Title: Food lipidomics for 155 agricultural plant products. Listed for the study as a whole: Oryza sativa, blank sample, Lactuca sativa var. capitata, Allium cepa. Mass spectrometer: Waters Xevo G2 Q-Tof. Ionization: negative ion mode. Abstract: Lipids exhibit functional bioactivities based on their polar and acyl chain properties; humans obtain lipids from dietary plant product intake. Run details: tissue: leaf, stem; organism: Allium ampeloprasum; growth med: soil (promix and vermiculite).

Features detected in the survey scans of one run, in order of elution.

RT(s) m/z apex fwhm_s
3 320.724 2.9e2 2
4 261.890 2.7e2 2
4 324.717 2.6e2 3
4 180.921 2.1e2 3
5 160.842 3.5e2 6
5 299.863 2.6e2 2
5 195.809 5.7e2 4
5 195.815 2.8e2 2
6 141.868 2.1e2 4
6 162.840 3.0e2 2
7 125.874 4.1e2 2
7 341.053 3.9e2 4
7 320.715 3.8e2 2
7 206.971 4.2e2 2
7 322.716 4.0e2 5
7 137.011 3.7e2 1
7 298.999 2.4e2 2
7 144.880 2.2e2 2
7 263.899 1.9e2 2
7 303.936 3.3e2 3
8 197.812 2.8e2 3
8 134.867 3.8e2 5
8 255.825 3.1e2 3
8 252.996 5.3e2 2
8 132.867 5.0e2 4
8 100.935 2.4e2 2
8 178.977 3.8e2 3
8 189.859 3.7e2 1
9 109.042 6.6e2 3
9 158.972 2.9e2 4
9 180.923 5.6e2 1
9 132.870 3.8e2 2
9 276.739 3.3e2 2
9 162.839 3.0e2 2
9 257.819 2.6e2 2
10 263.887 3.3e2 2
10 295.041 3.2e2 4
10 256.957 2.0e2 3
10 341.047 5.4e2 2
10 142.883 2.0e2 2
11 279.851 2.8e2 2
11 252.996 2.1e2 3
11 324.714 1.9e2 2
11 144.880 2.6e2 4
11 189.857 2.2e2 1
11 206.975 4.6e2 3
11 195.814 2.2e2 2
12 187.935 2.0e2 2
12 197.809 4.9e2 3
12 137.008 3.0e2 4
12 184.950 2.2e2 2
12 199.803 2.2e2 2
12 187.860 2.1e2 2
13 109.039 5.1e2 3
13 256.953 3.6e2 2
13 144.885 2.3e2 4
13 180.922 3.3e2 1
13 182.921 3.0e2 2
14 354.834 4.5e2 2
14 110.958 3.7e2 2
15 487.151 6.7e2 2
15 129.975 4.6e2 3
15 314.991 3.5e2 2
15 101.024 7.1e2 4
15 387.119 7.1e2 4
15 785.190 6.7e2 2
15 131.034 3.3e2 3
15 872.201 2.8e2 3
15 134.047 2.6e2 3
16 193.050 6.6e2 3
16 829.219 5.5e2 3
16 145.950 3.4e2 3
16 152.968 3.3e2 3
16 114.989 3.2e2 5
16 166.052 1.9e2 3
16 312.124 7.2e2 4
16 158.979 7.2e2 4
16 517.167 6.8e2 3
16 425.067 2.4e2 2
17 871.482 4.3e2 1
17 797.205 3.2e2 2
17 671.476 3.2e2 1
17 340.840 2.5e2 2
17 332.887 4.6e2 3
17 422.891 2.5e2 2
17 385.185 5.7e2 3
17 100.936 5.0e2 1
17 184.990 2.2e2 2
17 517.157 5.4e2 5
17 417.220 4.2e2 3
17 111.008 3.8e2 3
17 434.208 3.2e2 3
18 129.018 4.3e2 3
18 138.972 2.6e2 4
18 177.006 5.3e2 2
18 367.109 7.7e2 4
18 347.026 3.9e2 2
18 450.203 2.5e2 2
18 152.965 2.3e2 4
18 137.006 2.1e2 4
